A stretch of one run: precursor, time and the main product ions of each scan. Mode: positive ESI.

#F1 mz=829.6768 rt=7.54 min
184.0732;14
185.0785;1
646.4882;1
667.6368;1
770.4760;3
771.6053;1
812.0257;1
821.6491;1
827.0256;2
829.6678;100

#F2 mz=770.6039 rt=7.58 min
264.2729;2
282.2776;1
369.3506;1
565.5604;5
587.5365;2
590.5879;4
629.5676;3
711.5364;16
752.6453;11
770.6057;100

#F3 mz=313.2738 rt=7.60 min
57.0706;27
57.0809;47
69.0731;25
81.0711;16
83.1187;5
91.0561;78
149.0237;100

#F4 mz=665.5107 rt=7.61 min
440.2063;9
441.2115;8
495.2683;6
496.2690;29
497.2716;34
552.3303;17
553.3349;41
608.3960;13
609.3974;56
665.5078;100

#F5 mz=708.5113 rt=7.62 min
435.3189;2
439.1996;3
495.2668;18
551.3298;20
551.3560;1
567.5604;5
607.3891;31
607.4217;4
663.4528;66
708.5123;100

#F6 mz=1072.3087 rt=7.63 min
281.0520;11
341.0188;11
355.0713;35
371.1024;37
429.0894;26
445.1212;27
503.1082;13
519.1397;6
1037.2710;26
1072.3087;100

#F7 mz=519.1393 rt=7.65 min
73.0513;12
147.0660;42
281.0523;100
299.0622;12
326.9682;32
341.0136;17
415.0227;8
415.0434;14
503.1061;53
519.1364;48

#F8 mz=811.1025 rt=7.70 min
184.0741;34
557.1766;3
558.1666;3
616.1826;15
617.1779;100
626.5821;6
627.5823;18
750.5687;4
751.5752;26
790.6317;10

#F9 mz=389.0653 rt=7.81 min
116.9687;34
134.9792;5
195.0362;100
371.0543;15
389.0653;6

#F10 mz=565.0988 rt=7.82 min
116.9698;4
195.0362;27
268.9491;3
310.9936;6
329.0085;15
353.0466;5
371.0551;100

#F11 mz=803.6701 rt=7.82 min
184.0734;100
185.0766;25
186.0779;8
760.5300;14
785.6726;14
801.1670;11

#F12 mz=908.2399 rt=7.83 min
266.9985;3
281.0514;6
297.0824;2
341.0178;8
355.0696;22
371.1013;27
429.0907;11
445.1186;18
519.1404;2
908.2390;100

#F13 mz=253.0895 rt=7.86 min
59.0639;43
88.9381;3
114.9542;4
116.9690;80
134.9790;7
152.9904;4
195.0368;100
253.0894;10

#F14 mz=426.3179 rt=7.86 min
116.9708;8
162.9498;28
222.0136;2
222.0336;5
262.2516;10
417.3204;33
426.3220;100

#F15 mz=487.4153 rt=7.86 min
165.0903;46
203.1059;33
231.1360;13
232.9824;12
263.1675;14
427.0138;34
427.3567;28
445.0150;12
445.3665;21
487.4146;100

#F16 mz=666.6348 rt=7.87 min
311.2962;38
404.3862;7
610.3896;4
631.5430;4
648.6339;4
666.6432;100

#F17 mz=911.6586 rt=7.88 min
556.3495;3
630.6165;2
652.6002;16
717.5768;5
762.5537;1
776.5938;18
823.6586;3
835.6697;13
853.7037;1
911.6553;100

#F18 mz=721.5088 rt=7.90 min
59.0638;5
264.2643;4
580.5344;16
580.5614;4
721.5070;100

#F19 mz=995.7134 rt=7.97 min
184.0730;14
801.6797;100
995.7130;27

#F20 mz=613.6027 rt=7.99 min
313.2743;25
314.2781;27
339.2906;24
340.2939;30
578.5241;100
596.5330;7

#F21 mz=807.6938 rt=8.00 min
184.0721;4
387.2899;9
388.2935;11
420.3244;6
421.3258;6
594.6265;2
624.6296;8
666.5933;4
748.6204;25
807.6932;100

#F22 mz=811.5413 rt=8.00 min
184.0733;66
185.0781;6
217.0181;47
262.2539;6
617.1802;41
617.5133;100
631.6223;16
670.6242;4
793.6780;23
811.5425;39

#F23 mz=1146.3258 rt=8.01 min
281.0522;10
341.0194;9
355.0718;29
371.1029;34
429.0908;29
445.1221;29
503.1094;13
519.1400;7
1111.2944;33
1146.3311;100

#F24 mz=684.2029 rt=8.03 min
207.0323;3
221.0847;5
266.9981;2
281.0508;3
295.1035;2
341.0182;20
355.0700;13
400.9856;3
429.0894;28
684.2048;100

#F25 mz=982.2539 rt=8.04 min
281.0507;11
297.0807;2
299.0631;9
341.0200;5
355.0688;14
371.1025;24
429.0843;7
445.1278;23
519.1423;6
982.2579;100

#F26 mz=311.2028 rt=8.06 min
57.0723;8
146.8736;5
148.8874;8
181.0639;8
199.0751;21
199.0895;3
232.9831;23
255.1382;100
293.0064;10
311.2024;55

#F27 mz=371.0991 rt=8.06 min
73.0494;4
116.9684;48
195.0361;100
266.9982;11
268.9478;8
310.9970;11
329.0080;32
353.0468;6
355.0718;18
371.1011;6

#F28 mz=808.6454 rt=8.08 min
184.0737;28
389.3065;91
417.3374;10
420.3232;45
512.3118;6
625.5223;8
667.6047;100
721.4780;4
749.5074;14
790.6088;8

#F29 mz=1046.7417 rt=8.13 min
59.0653;3
184.0726;5
837.6902;3
838.6782;3
851.6587;3
852.6884;85
988.6967;5
1026.5906;2
1029.0508;3
1046.7300;100

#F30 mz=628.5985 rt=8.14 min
252.2675;3
262.2591;14
264.2693;18
280.2662;3
328.2883;1
593.5529;4
610.6033;7
628.6039;100

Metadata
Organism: Rattus norvegicus
Sample: material: plasma; method: QTOF positive mode
Project: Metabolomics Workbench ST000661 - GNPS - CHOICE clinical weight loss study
